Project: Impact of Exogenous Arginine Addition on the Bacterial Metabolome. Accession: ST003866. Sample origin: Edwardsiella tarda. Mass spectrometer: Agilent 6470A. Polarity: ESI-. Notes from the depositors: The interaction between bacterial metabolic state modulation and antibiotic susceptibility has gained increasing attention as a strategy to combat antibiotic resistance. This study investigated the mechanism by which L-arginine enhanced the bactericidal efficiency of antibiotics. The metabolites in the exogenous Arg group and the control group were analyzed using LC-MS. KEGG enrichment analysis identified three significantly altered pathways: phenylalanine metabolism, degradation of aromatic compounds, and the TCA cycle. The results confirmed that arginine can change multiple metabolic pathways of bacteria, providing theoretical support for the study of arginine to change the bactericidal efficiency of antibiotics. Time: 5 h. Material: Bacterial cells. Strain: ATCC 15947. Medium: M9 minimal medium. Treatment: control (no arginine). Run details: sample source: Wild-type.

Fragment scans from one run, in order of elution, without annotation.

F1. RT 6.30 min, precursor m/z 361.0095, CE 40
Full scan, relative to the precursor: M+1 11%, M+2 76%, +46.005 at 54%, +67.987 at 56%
mz=300.988 int=100
mz=252.988 int=96
mz=320.996 int=91
mz=340.992 int=73
mz=280.980 int=62
mz=218.841 int=39
mz=272.997 int=33
mz=68.994 int=27
mz=112.984 int=23
mz=254.985 int=20
mz=214.992 int=20
mz=290.985 int=19
mz=216.989 int=18
mz=260.998 int=18
mz=178.992 int=16
mz=228.989 int=16
mz=212.997 int=16
mz=250.993 int=15
mz=244.983 int=14
mz=292.985 int=14
mz=264.990 int=14
mz=233.002 int=14

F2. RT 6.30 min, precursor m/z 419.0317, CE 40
mz=255.006 int=100
mz=234.999 int=99
mz=266.985 int=85
mz=314.987 int=73
mz=228.988 int=69
mz=294.981 int=68
mz=275.013 int=68
mz=214.992 int=65
mz=338.982 int=59
mz=295.017 int=57
mz=398.994 int=53
mz=378.978 int=51
mz=290.982 int=44
mz=216.989 int=41
mz=334.992 int=39
mz=298.993 int=37
mz=358.986 int=37
mz=270.922 int=35
mz=252.989 int=31
mz=178.991 int=30
mz=220.020 int=30
mz=318.983 int=30

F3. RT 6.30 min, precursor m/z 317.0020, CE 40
mz=112.984 int=100
mz=256.982 int=18
mz=276.989 int=18
mz=296.997 int=14
mz=228.988 int=13
mz=180.972 int=10
mz=266.986 int=9
mz=268.983 int=6
mz=132.989 int=6
mz=116.994 int=5
mz=190.992 int=5
mz=248.997 int=5
mz=152.996 int=4

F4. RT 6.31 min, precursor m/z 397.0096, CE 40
mz=336.990 int=100
mz=376.994 int=98
mz=356.986 int=94
mz=240.988 int=94
mz=288.988 int=84
mz=316.987 int=84
mz=268.981 int=84
mz=290.985 int=82
mz=90.932 int=64
mz=192.928 int=56
mz=146.922 int=46
mz=328.979 int=45
mz=276.988 int=41
mz=308.995 int=40
mz=252.984 int=39
mz=272.994 int=38
mz=216.989 int=37
mz=178.992 int=35
mz=202.993 int=34
mz=296.996 int=33
mz=253.011 int=30
mz=233.003 int=27

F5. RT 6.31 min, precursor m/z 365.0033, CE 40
mz=324.988 int=100
mz=264.988 int=92
mz=304.980 int=83
mz=256.982 int=76
mz=278.985 int=67
mz=276.988 int=66
mz=344.984 int=64
mz=228.988 int=56
mz=240.986 int=50
mz=285.001 int=45
mz=284.980 int=44
mz=221.003 int=40
mz=190.991 int=39
mz=316.980 int=39
mz=296.995 int=35
mz=266.986 int=28
mz=260.995 int=26
mz=216.989 int=25
mz=236.996 int=25
mz=200.996 int=23
mz=116.994 int=23
mz=238.992 int=22

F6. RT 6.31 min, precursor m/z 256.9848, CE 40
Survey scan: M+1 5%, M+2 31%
mz=92.995 int=100
mz=256.981 int=58
mz=236.975 int=41
mz=208.983 int=35
mz=140.995 int=27
mz=216.989 int=27
mz=142.991 int=12
mz=170.986 int=11
mz=228.988 int=8
mz=180.988 int=7
mz=116.927 int=7
mz=188.996 int=6
mz=192.989 int=6
mz=218.872 int=5
mz=108.990 int=5
mz=190.992 int=5

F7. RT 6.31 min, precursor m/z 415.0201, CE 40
mz=250.993 int=100
mz=374.989 int=98
mz=395.001 int=88
mz=314.985 int=85
mz=270.999 int=84
mz=240.988 int=75
mz=354.986 int=74
mz=202.992 int=72
mz=222.998 int=70
mz=268.982 int=65
mz=326.984 int=64
mz=334.984 int=59
mz=290.985 int=54
mz=230.986 int=49
mz=291.007 int=48
mz=216.990 int=43
mz=266.987 int=40
mz=218.874 int=39
mz=218.847 int=38
mz=238.993 int=37
mz=306.983 int=34
mz=278.987 int=34

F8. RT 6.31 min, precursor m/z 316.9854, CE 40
mz=112.984 int=100
mz=316.987 int=33
mz=256.982 int=18
mz=276.989 int=16
mz=296.997 int=16
mz=228.988 int=14
mz=266.986 int=10
mz=180.972 int=9
mz=268.983 int=6
mz=190.992 int=5
mz=132.990 int=5
mz=116.994 int=4
mz=248.998 int=4

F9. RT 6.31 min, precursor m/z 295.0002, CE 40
mz=254.983 int=100
mz=274.990 int=66
mz=178.992 int=38
mz=206.987 int=37
mz=266.986 int=35
mz=226.992 int=34
mz=235.003 int=30
mz=228.989 int=30
mz=214.992 int=30
mz=158.977 int=27
mz=140.995 int=21
mz=130.982 int=17
mz=234.979 int=17
mz=210.998 int=16
mz=190.992 int=15
mz=237.110 int=15
mz=247.000 int=14
mz=216.988 int=13
mz=255.011 int=13
mz=92.995 int=11
mz=220.772 int=10
mz=244.982 int=10

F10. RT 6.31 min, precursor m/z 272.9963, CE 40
mz=272.996 int=100
mz=252.988 int=82
mz=232.984 int=59
mz=204.989 int=25
mz=116.995 int=21
mz=166.992 int=17
mz=233.004 int=14
mz=212.996 int=14
mz=185.001 int=12
mz=178.992 int=8
mz=216.989 int=8
mz=205.008 int=8
mz=202.993 int=8
mz=140.995 int=7
mz=244.981 int=7
mz=224.994 int=6
mz=169.007 int=6
mz=164.995 int=6
mz=92.994 int=6
mz=182.987 int=6
mz=222.998 int=6
mz=154.992 int=5

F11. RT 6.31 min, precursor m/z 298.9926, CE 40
mz=278.983 int=100
mz=298.992 int=97
mz=79.956 int=85
mz=98.954 int=36
mz=238.992 int=34
mz=259.001 int=29
mz=282.995 int=25
mz=218.986 int=19
mz=190.992 int=18
mz=232.983 int=16
mz=116.994 int=16
mz=250.993 int=12
mz=204.989 int=12
mz=210.999 int=12
mz=152.995 int=11
mz=150.988 int=10
mz=166.992 int=9
mz=254.986 int=9
mz=231.009 int=9
mz=202.992 int=9
mz=92.994 int=9
mz=228.989 int=9

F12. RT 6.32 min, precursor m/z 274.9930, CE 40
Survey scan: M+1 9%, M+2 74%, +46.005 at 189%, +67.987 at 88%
mz=254.984 int=100
mz=274.991 int=64
mz=206.897 int=25
mz=214.992 int=23
mz=92.994 int=21
mz=234.999 int=20
mz=226.993 int=18
mz=206.986 int=18
mz=178.992 int=17
mz=140.995 int=13
mz=234.980 int=12
mz=138.909 int=9
mz=156.920 int=8
mz=68.994 int=6
mz=215.012 int=5
mz=204.989 int=5
mz=246.998 int=5

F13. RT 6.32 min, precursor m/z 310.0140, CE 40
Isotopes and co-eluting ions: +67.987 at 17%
mz=221.026 int=100
mz=264.158 int=60
mz=265.017 int=56
mz=174.955 int=46
mz=103.919 int=35
mz=242.176 int=35
mz=310.016 int=32
mz=290.983 int=27
mz=146.960 int=24
mz=266.024 int=23
mz=104.927 int=18
mz=143.107 int=13
mz=250.993 int=13
mz=225.149 int=10
mz=236.985 int=8
mz=271.005 int=8
mz=181.159 int=7
mz=151.940 int=7
mz=240.988 int=7
mz=202.992 int=6
mz=252.007 int=6
mz=237.019 int=6

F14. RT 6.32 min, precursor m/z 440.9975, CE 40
mz=316.982 int=100
mz=441.001 int=80
mz=266.985 int=73
mz=336.988 int=45
mz=380.986 int=36
mz=420.999 int=28
mz=237.111 int=26
mz=292.986 int=24
mz=400.998 int=23
mz=264.990 int=23
mz=314.989 int=23
mz=312.992 int=22
mz=360.993 int=22
mz=340.988 int=22
mz=252.990 int=20
mz=356.996 int=20
mz=352.989 int=18
mz=228.989 int=17
mz=304.916 int=16
mz=272.996 int=15
mz=248.995 int=14
mz=240.989 int=13

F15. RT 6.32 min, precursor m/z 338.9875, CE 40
mz=278.984 int=100
mz=338.992 int=71
mz=298.992 int=66
mz=143.107 int=56
mz=290.985 int=44
mz=318.993 int=39
mz=254.984 int=29
mz=250.993 int=26
mz=92.995 int=21
mz=202.992 int=19
mz=116.994 int=18
mz=204.989 int=17
mz=238.993 int=16
mz=230.985 int=16
mz=218.954 int=16
mz=232.983 int=14
mz=96.959 int=12
mz=228.988 int=11
mz=68.995 int=11
mz=166.992 int=11
mz=222.998 int=11
mz=252.989 int=11

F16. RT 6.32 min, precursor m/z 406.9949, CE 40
mz=407.001 int=100
mz=366.989 int=52
mz=326.984 int=48
mz=346.993 int=44
mz=386.992 int=44
mz=152.995 int=38
mz=290.986 int=32
mz=92.994 int=28
mz=170.986 int=26
mz=252.988 int=23
mz=318.977 int=23
mz=250.992 int=22
mz=216.989 int=22
mz=68.994 int=21
mz=240.990 int=20
mz=78.958 int=20
mz=280.985 int=18
mz=302.989 int=17
mz=254.986 int=17
mz=338.988 int=15
mz=276.990 int=15
mz=278.988 int=15

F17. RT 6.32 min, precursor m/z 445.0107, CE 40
mz=252.988 int=100
mz=384.989 int=74
mz=424.997 int=70
mz=404.994 int=66
mz=300.987 int=62
mz=364.988 int=57
mz=280.985 int=47
mz=320.998 int=45
mz=290.988 int=44
mz=228.989 int=41
mz=240.990 int=39
mz=272.996 int=39
mz=340.994 int=37
mz=276.990 int=35
mz=336.989 int=34
mz=68.994 int=31
mz=288.989 int=30
mz=268.984 int=26
mz=112.984 int=25
mz=264.989 int=25
mz=214.992 int=25
mz=324.993 int=25

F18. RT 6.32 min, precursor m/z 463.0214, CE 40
mz=295.264 int=100

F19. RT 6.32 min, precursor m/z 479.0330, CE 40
mz=274.994 int=100
mz=246.999 int=74
mz=295.000 int=74
mz=226.992 int=60
mz=206.897 int=58
mz=315.007 int=48
mz=240.990 int=47
mz=458.998 int=44
mz=264.990 int=44
mz=398.993 int=41
mz=274.887 int=38
mz=335.013 int=37
mz=438.999 int=36
mz=290.985 int=32
mz=418.995 int=31
mz=292.983 int=29
mz=350.989 int=27
mz=254.986 int=26
mz=92.995 int=25
mz=116.995 int=25
mz=306.983 int=24
mz=267.008 int=24

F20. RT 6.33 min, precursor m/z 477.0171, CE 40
mz=264.986 int=100
mz=292.986 int=85
mz=457.003 int=79
mz=312.991 int=76
mz=436.995 int=68
mz=352.999 int=66
mz=396.993 int=61
mz=240.988 int=51
mz=332.996 int=42
mz=214.992 int=42
mz=280.983 int=41
mz=252.989 int=41
mz=268.984 int=40
mz=373.004 int=39
mz=376.985 int=39
mz=204.990 int=38
mz=416.990 int=38
mz=288.992 int=37
mz=328.987 int=36
mz=282.999 int=35
mz=326.987 int=35
mz=229.010 int=34

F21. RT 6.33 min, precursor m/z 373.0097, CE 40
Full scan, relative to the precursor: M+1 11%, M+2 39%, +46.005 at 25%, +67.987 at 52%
mz=228.989 int=100
mz=248.995 int=77
mz=373.004 int=76
mz=269.003 int=52
mz=264.988 int=39
mz=352.994 int=37
mz=332.995 int=36
mz=266.985 int=34
mz=292.981 int=34
mz=312.989 int=33
mz=216.989 int=21
mz=289.011 int=19
mz=237.110 int=19
mz=178.992 int=14
mz=284.996 int=11
mz=92.995 int=11
mz=224.997 int=10
mz=240.990 int=10
mz=304.987 int=9
mz=198.999 int=9
mz=226.993 int=8
mz=192.989 int=8

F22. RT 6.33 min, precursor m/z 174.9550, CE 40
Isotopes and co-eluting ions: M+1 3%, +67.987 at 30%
mz=146.960 int=100
mz=118.965 int=34
mz=174.955 int=14
mz=160.976 int=5
mz=154.992 int=4

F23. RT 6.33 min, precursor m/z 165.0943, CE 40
mz=165.092 int=100
mz=148.052 int=3
mz=149.060 int=3

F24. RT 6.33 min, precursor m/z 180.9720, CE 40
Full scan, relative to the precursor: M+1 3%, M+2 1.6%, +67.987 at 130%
mz=112.984 int=100
mz=161.001 int=9
mz=68.994 int=6
mz=160.985 int=5
mz=140.995 int=5
mz=132.989 int=4

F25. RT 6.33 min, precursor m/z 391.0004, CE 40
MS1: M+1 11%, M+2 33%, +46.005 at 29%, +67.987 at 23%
mz=266.986 int=100
mz=286.992 int=54
mz=370.991 int=31
mz=216.989 int=30
mz=330.977 int=30
mz=302.984 int=27
mz=306.999 int=25
mz=350.984 int=24
mz=219.136 int=17
mz=290.984 int=15
mz=264.988 int=14
mz=262.991 int=10
mz=214.992 int=9
mz=178.991 int=9
mz=116.994 int=8
mz=246.998 int=8
mz=242.987 int=8
mz=310.993 int=7
mz=283.000 int=7
mz=92.994 int=6
mz=226.992 int=6
mz=252.989 int=6

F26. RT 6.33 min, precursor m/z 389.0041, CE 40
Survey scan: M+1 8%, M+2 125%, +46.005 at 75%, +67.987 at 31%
mz=328.980 int=100
mz=348.988 int=84
mz=368.993 int=57
mz=252.988 int=49
mz=216.989 int=46
mz=288.987 int=44
mz=280.980 int=40
mz=308.996 int=38
mz=264.987 int=37
mz=300.988 int=31
mz=244.982 int=27
mz=214.992 int=26
mz=92.995 int=24
mz=68.994 int=24
mz=302.986 int=23
mz=340.984 int=23
mz=173.002 int=22
mz=166.991 int=22
mz=204.989 int=21
mz=304.984 int=21
mz=152.995 int=20
mz=320.994 int=20

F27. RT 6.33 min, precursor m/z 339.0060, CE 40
mz=278.984 int=100
mz=298.993 int=76
mz=318.986 int=47
mz=290.985 int=44
mz=143.107 int=38
mz=254.984 int=30
mz=250.993 int=29
mz=92.994 int=24
mz=202.992 int=22
mz=204.989 int=19
mz=230.985 int=17
mz=232.983 int=17
mz=116.994 int=16
mz=248.995 int=16
mz=96.959 int=14
mz=228.988 int=14
mz=182.987 int=14
mz=238.992 int=13
mz=222.999 int=11
mz=252.988 int=11
mz=68.994 int=11
mz=154.991 int=10

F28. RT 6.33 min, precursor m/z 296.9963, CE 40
mz=296.996 int=100
mz=256.982 int=71
mz=276.988 int=58
mz=228.988 int=44
mz=68.994 int=22
mz=248.997 int=22
mz=112.984 int=20
mz=190.991 int=15
mz=140.995 int=10
mz=132.990 int=10
mz=152.995 int=9
mz=116.994 int=8
mz=178.992 int=8
mz=226.994 int=8
mz=162.998 int=7
mz=209.002 int=7
mz=188.996 int=7
mz=268.983 int=6
mz=236.995 int=6
mz=182.986 int=5
mz=92.994 int=5
mz=240.988 int=4

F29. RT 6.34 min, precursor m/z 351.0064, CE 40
mz=290.984 int=100
mz=310.992 int=59
mz=330.991 int=46
mz=216.989 int=30
mz=246.999 int=27
mz=226.993 int=24
mz=302.985 int=22
mz=240.989 int=21
mz=178.991 int=21
mz=271.001 int=18
mz=250.992 int=17
mz=264.988 int=16
mz=244.982 int=16
mz=214.992 int=15
mz=266.981 int=15
mz=206.986 int=14
mz=198.999 int=13
mz=202.993 int=12
mz=234.998 int=12
mz=262.991 int=12
mz=282.981 int=12
mz=242.985 int=11

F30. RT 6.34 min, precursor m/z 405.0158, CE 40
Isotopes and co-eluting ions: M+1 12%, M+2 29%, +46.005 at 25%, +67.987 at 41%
mz=240.989 int=100
mz=260.995 int=72
mz=281.002 int=70
mz=324.988 int=31
mz=384.992 int=29
mz=301.010 int=28
mz=364.986 int=27
mz=304.982 int=22
mz=276.987 int=22
mz=344.991 int=20
mz=278.984 int=19
mz=254.985 int=17
mz=218.983 int=14
mz=296.997 int=13
mz=316.987 int=11
mz=321.014 int=11
mz=268.985 int=11
mz=204.989 int=10
mz=92.994 int=10
mz=252.990 int=9
mz=190.992 int=9
mz=200.880 int=9

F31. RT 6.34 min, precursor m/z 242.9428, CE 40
mz=225.149 int=100
mz=181.159 int=71
mz=226.152 int=28
mz=174.955 int=25
mz=146.960 int=19
mz=182.162 int=18
mz=224.165 int=15
mz=202.992 int=5
mz=198.186 int=5
mz=223.001 int=4
mz=118.965 int=4

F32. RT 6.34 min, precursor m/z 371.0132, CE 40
mz=290.984 int=100
mz=266.984 int=69
mz=350.994 int=66
mz=302.984 int=58
mz=330.987 int=58
mz=310.994 int=54
mz=216.988 int=52
mz=214.992 int=32
mz=92.994 int=30
mz=262.991 int=30
mz=264.988 int=30
mz=242.985 int=28
mz=286.989 int=26
mz=178.992 int=25
mz=226.992 int=24
mz=244.981 int=23
mz=219.813 int=22
mz=246.999 int=22
mz=240.989 int=22
mz=283.000 int=20
mz=270.999 int=16
mz=304.985 int=15

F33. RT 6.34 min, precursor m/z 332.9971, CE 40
mz=332.996 int=100
mz=292.985 int=71
mz=312.987 int=66
mz=273.000 int=58
mz=252.987 int=57
mz=264.988 int=52
mz=216.988 int=43
mz=244.982 int=42
mz=266.985 int=42
mz=178.991 int=38
mz=228.987 int=28
mz=206.987 int=22
mz=284.996 int=20
mz=140.995 int=17
mz=265.161 int=17
mz=224.996 int=15
mz=248.994 int=14
mz=92.994 int=14
mz=226.993 int=14
mz=188.996 int=14
mz=197.002 int=14
mz=116.994 int=13

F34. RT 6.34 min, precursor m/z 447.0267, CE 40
mz=174.955 int=100
mz=242.943 int=56
mz=283.000 int=44
mz=146.960 int=44
mz=298.990 int=42
mz=427.006 int=36
mz=262.992 int=30
mz=406.998 int=27
mz=234.997 int=26
mz=366.989 int=23
mz=290.987 int=21
mz=214.991 int=21
mz=303.008 int=19
mz=386.992 int=19
mz=252.989 int=19
mz=112.984 int=18
mz=242.987 int=18
mz=318.982 int=17
mz=326.989 int=17
mz=300.991 int=17
mz=302.981 int=15
mz=255.004 int=15

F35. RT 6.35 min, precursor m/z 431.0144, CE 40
mz=390.982 int=100
mz=246.999 int=78
mz=302.984 int=74
mz=370.990 int=70
mz=410.993 int=65
mz=350.984 int=59
mz=306.975 int=57
mz=240.988 int=52
mz=226.992 int=45
mz=78.958 int=45
mz=266.986 int=45
mz=330.984 int=41
mz=278.987 int=41
mz=264.989 int=41
mz=326.988 int=39
mz=190.992 int=38
mz=287.010 int=35
mz=342.983 int=34
mz=267.009 int=33
mz=222.998 int=33
mz=254.987 int=33
mz=68.994 int=30

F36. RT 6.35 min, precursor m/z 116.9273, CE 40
mz=116.928 int=100
mz=99.925 int=18
mz=100.925 int=2

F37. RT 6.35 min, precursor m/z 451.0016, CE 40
mz=306.981 int=100
mz=246.998 int=84
mz=278.985 int=78
mz=267.008 int=69
mz=240.989 int=62
mz=287.012 int=61
mz=307.018 int=54
mz=326.988 int=53
mz=346.991 int=50
mz=226.991 int=43
mz=390.992 int=41
mz=430.994 int=40
mz=283.193 int=36
mz=410.999 int=31
mz=350.994 int=29
mz=327.025 int=29
mz=253.217 int=29
mz=302.989 int=27
mz=370.992 int=24
mz=264.989 int=24
mz=418.962 int=24
mz=228.989 int=23

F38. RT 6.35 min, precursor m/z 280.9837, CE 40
mz=280.984 int=100
mz=240.988 int=86
mz=260.996 int=43
mz=232.982 int=20
mz=116.994 int=18
mz=204.988 int=17
mz=260.978 int=13
mz=221.003 int=11
mz=166.991 int=11
mz=194.987 int=10
mz=96.959 int=8
mz=200.997 int=8
mz=252.987 int=7
mz=190.992 int=6
mz=164.995 int=6
mz=144.989 int=6
mz=216.988 int=6
mz=212.996 int=5
mz=214.993 int=5
mz=170.987 int=5
mz=173.001 int=5
mz=154.991 int=5

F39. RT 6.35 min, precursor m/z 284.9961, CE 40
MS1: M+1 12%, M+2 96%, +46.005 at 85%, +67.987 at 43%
mz=264.988 int=100
mz=284.997 int=77
mz=244.982 int=75
mz=216.989 int=68
mz=178.992 int=42
mz=268.942 int=14
mz=224.995 int=11
mz=197.002 int=10
mz=219.253 int=10
mz=256.982 int=9
mz=194.986 int=9
mz=176.996 int=8
mz=128.995 int=8
mz=214.992 int=7
mz=236.995 int=6
mz=198.998 int=6
mz=116.995 int=6
mz=140.995 int=6
mz=204.990 int=5
mz=166.992 int=5
mz=190.992 int=5
mz=154.992 int=5

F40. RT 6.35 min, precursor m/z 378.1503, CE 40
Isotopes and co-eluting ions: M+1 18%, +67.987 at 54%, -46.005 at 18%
mz=112.984 int=100
mz=174.955 int=69
mz=264.158 int=58
mz=146.960 int=30
mz=318.977 int=30
mz=290.985 int=30
mz=242.176 int=24
mz=338.983 int=21
mz=358.992 int=21
mz=310.014 int=19
mz=242.943 int=18
mz=310.159 int=14
mz=221.027 int=13
mz=298.995 int=10
mz=252.990 int=9
mz=68.995 int=9
mz=250.993 int=8
mz=181.159 int=8
mz=359.994 int=8
mz=317.988 int=7
mz=278.989 int=7
mz=202.992 int=7

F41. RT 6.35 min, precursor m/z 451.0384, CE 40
mz=306.982 int=100
mz=246.998 int=93
mz=240.989 int=75
mz=326.984 int=66
mz=267.008 int=65
mz=278.984 int=64
mz=287.012 int=61
mz=307.018 int=60
mz=226.992 int=53
mz=346.992 int=53
mz=430.996 int=44
mz=410.988 int=36
mz=418.959 int=34
mz=390.989 int=34
mz=314.988 int=32
mz=350.992 int=32
mz=283.193 int=30
mz=327.024 int=29
mz=302.989 int=28
mz=284.975 int=26
mz=228.990 int=25
mz=260.997 int=22

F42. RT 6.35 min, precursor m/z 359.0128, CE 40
mz=254.985 int=100
mz=318.977 int=47
mz=338.982 int=43
mz=290.984 int=42
mz=342.962 int=34
mz=274.992 int=30
mz=298.992 int=24
mz=278.982 int=23
mz=268.941 int=20
mz=92.994 int=19
mz=250.992 int=17
mz=252.988 int=16
mz=202.992 int=15
mz=204.988 int=14
mz=230.986 int=12
mz=68.994 int=11
mz=240.988 int=10
mz=271.003 int=10
mz=268.982 int=8
mz=284.972 int=8
mz=222.997 int=8
mz=74.989 int=7

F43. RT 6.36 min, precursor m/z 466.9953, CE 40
mz=466.998 int=100
mz=302.984 int=96
mz=322.990 int=66
mz=446.994 int=47
mz=278.987 int=46
mz=296.267 int=39
mz=342.999 int=39
mz=298.273 int=39
mz=427.001 int=37
mz=298.994 int=35
mz=290.987 int=35
mz=262.995 int=34
mz=338.987 int=32
mz=282.998 int=32
mz=363.003 int=32
mz=214.991 int=31
mz=386.990 int=30
mz=366.984 int=30
mz=252.988 int=30
mz=297.271 int=29
mz=406.993 int=28
mz=234.999 int=28

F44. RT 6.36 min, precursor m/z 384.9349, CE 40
mz=112.984 int=100
mz=240.988 int=23
mz=364.982 int=20
mz=324.989 int=18
mz=187.133 int=16
mz=278.984 int=15
mz=59.013 int=15
mz=344.976 int=14
mz=248.960 int=13
mz=304.980 int=13
mz=180.972 int=12
mz=276.988 int=11
mz=260.997 int=10
mz=281.004 int=10
mz=296.996 int=9
mz=264.986 int=8
mz=228.988 int=7
mz=216.988 int=6
mz=116.994 int=5
mz=266.986 int=5
mz=219.904 int=5
mz=92.994 int=5

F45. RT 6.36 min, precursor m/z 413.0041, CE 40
mz=413.000 int=100
mz=352.982 int=60
mz=392.992 int=54
mz=240.988 int=45
mz=372.993 int=37
mz=268.981 int=28
mz=288.989 int=27
mz=312.987 int=26
mz=306.977 int=26
mz=332.986 int=24
mz=324.987 int=23
mz=308.995 int=22
mz=264.986 int=22
mz=302.984 int=21
mz=278.983 int=20
mz=228.987 int=20
mz=276.987 int=19
mz=292.981 int=19
mz=304.981 int=19
mz=218.988 int=15
mz=216.989 int=14
mz=178.992 int=14

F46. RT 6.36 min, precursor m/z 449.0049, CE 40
mz=449.005 int=100
mz=264.988 int=83
mz=281.249 int=47
mz=284.996 int=46
mz=428.992 int=43
mz=305.001 int=40
mz=240.988 int=38
mz=388.992 int=35
mz=300.986 int=34
mz=348.991 int=34
mz=368.983 int=33
mz=325.002 int=29
mz=408.997 int=29
mz=302.989 int=29
mz=260.997 int=23
mz=278.987 int=23
mz=256.983 int=22
mz=276.991 int=21
mz=228.989 int=21
mz=214.992 int=19
mz=252.990 int=19
mz=340.982 int=18

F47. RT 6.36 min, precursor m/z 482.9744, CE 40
mz=418.959 int=100
mz=290.986 int=31
mz=436.970 int=27
mz=318.979 int=21
mz=270.922 int=20
mz=338.983 int=20
mz=279.008 int=15
mz=258.999 int=14
mz=240.989 int=13
mz=252.989 int=13
mz=358.990 int=13
mz=285.207 int=12
mz=299.010 int=11
mz=319.017 int=10
mz=379.000 int=10
mz=442.998 int=10
mz=402.928 int=10
mz=422.999 int=9
mz=272.996 int=9
mz=463.004 int=9
mz=238.993 int=8
mz=339.024 int=7

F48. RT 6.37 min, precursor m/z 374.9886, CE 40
mz=374.988 int=100
mz=314.983 int=51
mz=354.981 int=44
mz=68.994 int=38
mz=334.980 int=34
mz=112.984 int=31
mz=240.989 int=23
mz=306.978 int=20
mz=102.955 int=19
mz=266.984 int=18
mz=92.994 int=15
mz=268.983 int=15
mz=290.984 int=14
mz=274.992 int=14
mz=154.992 int=12
mz=228.988 int=12
mz=226.991 int=12
mz=264.987 int=11
mz=130.991 int=10
mz=238.993 int=9
mz=326.988 int=9
mz=146.986 int=9

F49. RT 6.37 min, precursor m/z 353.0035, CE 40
mz=266.986 int=100
mz=312.988 int=98
mz=264.988 int=93
mz=332.984 int=84
mz=292.979 int=76
mz=216.988 int=74
mz=228.988 int=70
mz=96.959 int=55
mz=248.995 int=48
mz=273.001 int=34
mz=226.992 int=32
mz=178.992 int=31
mz=252.985 int=31
mz=284.999 int=30
mz=102.948 int=29
mz=244.980 int=28
mz=224.996 int=27
mz=269.005 int=26
mz=204.989 int=25
mz=146.938 int=24
mz=304.985 int=21
mz=116.995 int=20

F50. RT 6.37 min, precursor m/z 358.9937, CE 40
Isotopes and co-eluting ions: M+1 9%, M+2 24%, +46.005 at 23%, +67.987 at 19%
mz=358.992 int=100
mz=254.986 int=40
mz=342.961 int=37
mz=268.941 int=19
mz=338.983 int=19
mz=318.976 int=18
mz=290.984 int=17
mz=274.992 int=12
mz=298.992 int=9
mz=250.992 int=8
mz=284.974 int=8
mz=278.981 int=8
mz=74.990 int=8
mz=92.994 int=7
mz=252.988 int=6
mz=204.989 int=6
mz=230.986 int=5
mz=271.000 int=5
mz=202.992 int=5
mz=210.955 int=5
mz=266.962 int=4
mz=340.981 int=4

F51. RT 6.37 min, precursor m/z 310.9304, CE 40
mz=264.158 int=100
mz=242.176 int=67
mz=174.955 int=37
mz=265.161 int=31
mz=290.982 int=26
mz=146.960 int=21
mz=243.180 int=18
mz=225.149 int=17
mz=143.107 int=13
mz=181.159 int=12
mz=250.993 int=10
mz=243.100 int=10
mz=271.004 int=9
mz=202.992 int=7
mz=240.988 int=7
mz=222.999 int=6
mz=244.132 int=5
mz=226.152 int=5
mz=230.986 int=5

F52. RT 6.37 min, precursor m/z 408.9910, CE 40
mz=408.990 int=100
mz=304.982 int=79
mz=368.987 int=42
mz=348.988 int=41
mz=328.988 int=41
mz=388.995 int=40
mz=324.988 int=34
mz=252.987 int=30
mz=300.987 int=26
mz=308.994 int=20
mz=340.987 int=20
mz=302.987 int=18
mz=280.986 int=18
mz=288.992 int=17
mz=216.989 int=16
mz=320.997 int=15
mz=68.995 int=15
mz=272.997 int=14
mz=214.992 int=12
mz=292.985 int=12
mz=228.989 int=11
mz=290.983 int=10

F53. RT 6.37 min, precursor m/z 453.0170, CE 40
mz=112.984 int=100
mz=248.960 int=31
mz=180.972 int=19
mz=240.988 int=19
mz=285.205 int=18
mz=288.987 int=16
mz=328.977 int=16
mz=218.929 int=13
mz=352.980 int=13
mz=412.990 int=13
mz=392.979 int=13
mz=433.003 int=12
mz=276.990 int=11
mz=278.986 int=10
mz=372.994 int=9
mz=308.997 int=9
mz=304.986 int=8
mz=218.902 int=8
mz=326.988 int=8
mz=92.994 int=8
mz=268.984 int=8
mz=324.990 int=7

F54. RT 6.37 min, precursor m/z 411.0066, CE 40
mz=302.984 int=100
mz=350.984 int=88
mz=390.990 int=77
mz=330.976 int=76
mz=370.990 int=72
mz=264.987 int=53
mz=206.897 int=48
mz=274.884 int=38
mz=218.983 int=38
mz=310.995 int=34
mz=219.008 int=33
mz=226.992 int=32
mz=262.994 int=31
mz=68.995 int=31
mz=266.989 int=29
mz=290.990 int=28
mz=112.985 int=28
mz=190.991 int=27
mz=178.992 int=26
mz=322.992 int=26
mz=252.990 int=25
mz=246.999 int=25

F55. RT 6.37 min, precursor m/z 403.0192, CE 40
mz=278.984 int=100
mz=362.989 int=78
mz=342.986 int=77
mz=302.984 int=69
mz=314.984 int=61
mz=382.997 int=57
mz=298.990 int=56
mz=130.943 int=49
mz=322.992 int=48
mz=115.919 int=42
mz=218.989 int=41
mz=238.993 int=37
mz=266.984 int=37
mz=228.988 int=37
mz=254.986 int=30
mz=274.993 int=30
mz=92.994 int=29
mz=258.999 int=29
mz=316.984 int=28
mz=256.984 int=27
mz=190.992 int=27
mz=246.998 int=24

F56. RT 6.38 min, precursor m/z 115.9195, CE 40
mz=115.920 int=100
mz=99.925 int=46

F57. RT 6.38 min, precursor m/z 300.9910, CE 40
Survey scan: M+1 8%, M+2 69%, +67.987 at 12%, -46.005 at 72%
mz=300.992 int=100
mz=240.988 int=82
mz=280.985 int=48
mz=261.001 int=40
mz=252.989 int=39
mz=232.982 int=38
mz=116.994 int=30
mz=260.976 int=22
mz=166.991 int=19
mz=194.987 int=18
mz=204.989 int=17
mz=216.989 int=16
mz=164.926 int=11
mz=221.003 int=11
mz=214.993 int=10
mz=144.990 int=10
mz=212.996 int=9
mz=164.995 int=9
mz=185.001 int=8
mz=132.989 int=8
mz=128.995 int=8
mz=272.996 int=7

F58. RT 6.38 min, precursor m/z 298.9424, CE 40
mz=298.943 int=100
mz=278.983 int=28
mz=79.956 int=20
mz=238.992 int=9
mz=98.954 int=8
mz=259.001 int=7
mz=218.986 int=5
mz=190.992 int=5
mz=116.994 int=5
mz=232.983 int=5
mz=282.995 int=4
mz=250.992 int=3
mz=204.989 int=3
mz=228.988 int=3
mz=152.995 int=3
mz=230.982 int=2
mz=210.999 int=2
mz=92.994 int=2
mz=248.994 int=2
mz=202.992 int=2
mz=214.993 int=2
mz=166.992 int=2

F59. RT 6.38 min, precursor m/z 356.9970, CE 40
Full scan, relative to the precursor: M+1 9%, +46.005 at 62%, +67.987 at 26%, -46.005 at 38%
mz=316.980 int=100
mz=356.995 int=86
mz=266.985 int=73
mz=336.987 int=65
mz=276.988 int=44
mz=296.998 int=42
mz=268.983 int=40
mz=240.988 int=38
mz=243.101 int=24
mz=288.988 int=22
mz=92.994 int=22
mz=290.986 int=20
mz=289.104 int=19
mz=116.994 int=18
mz=204.989 int=16
mz=112.984 int=16
mz=202.992 int=15
mz=221.118 int=15
mz=228.988 int=15
mz=154.991 int=14
mz=252.988 int=13
mz=256.979 int=12

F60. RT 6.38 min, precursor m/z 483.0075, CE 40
mz=418.960 int=100
mz=290.985 int=34
mz=436.970 int=33
mz=270.923 int=22
mz=318.982 int=22
mz=483.003 int=21
mz=338.982 int=20
mz=279.007 int=20
mz=358.990 int=19
mz=258.999 int=18
mz=285.207 int=15
mz=299.012 int=15
mz=339.025 int=12
mz=379.000 int=11
mz=319.018 int=11
mz=268.986 int=11
mz=463.000 int=11
mz=240.989 int=10
mz=252.990 int=10
mz=422.992 int=10
mz=402.987 int=9
mz=419.961 int=9

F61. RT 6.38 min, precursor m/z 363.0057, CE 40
mz=302.984 int=100
mz=322.991 int=67
mz=342.988 int=53
mz=228.988 int=19
mz=256.984 int=18
mz=158.977 int=17
mz=283.001 int=16
mz=252.988 int=16
mz=219.026 int=15
mz=266.984 int=15
mz=262.993 int=15
mz=190.992 int=14
mz=274.991 int=13
mz=214.993 int=12
mz=238.993 int=11
mz=314.984 int=11
mz=294.980 int=11
mz=278.984 int=11
mz=178.990 int=10
mz=206.985 int=10
mz=226.991 int=10
mz=254.985 int=9

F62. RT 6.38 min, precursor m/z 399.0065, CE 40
mz=338.984 int=100
mz=290.984 int=95
mz=318.977 int=91
mz=358.992 int=88
mz=78.958 int=80
mz=378.990 int=73
mz=218.127 int=49
mz=298.993 int=40
mz=235.000 int=38
mz=252.988 int=33
mz=255.009 int=29
mz=190.992 int=28
mz=250.994 int=27
mz=266.986 int=27
mz=210.998 int=26
mz=214.992 int=26
mz=202.992 int=25
mz=330.984 int=24
mz=294.981 int=23
mz=216.989 int=23
mz=178.992 int=23
mz=271.000 int=22

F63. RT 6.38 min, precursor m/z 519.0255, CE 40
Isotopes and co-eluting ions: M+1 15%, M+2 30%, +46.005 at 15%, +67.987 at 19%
mz=134.046 int=100
mz=314.986 int=74
mz=334.991 int=41
mz=354.998 int=38
mz=78.958 int=37
mz=375.004 int=32
mz=248.097 int=29
mz=220.070 int=26
mz=395.012 int=16
mz=264.989 int=15
mz=499.014 int=12
mz=418.991 int=11
mz=415.014 int=10
mz=96.968 int=10
mz=246.998 int=10
mz=302.989 int=9
mz=350.989 int=8
mz=290.988 int=8
mz=112.984 int=8
mz=438.992 int=8
mz=107.035 int=8
mz=180.035 int=7
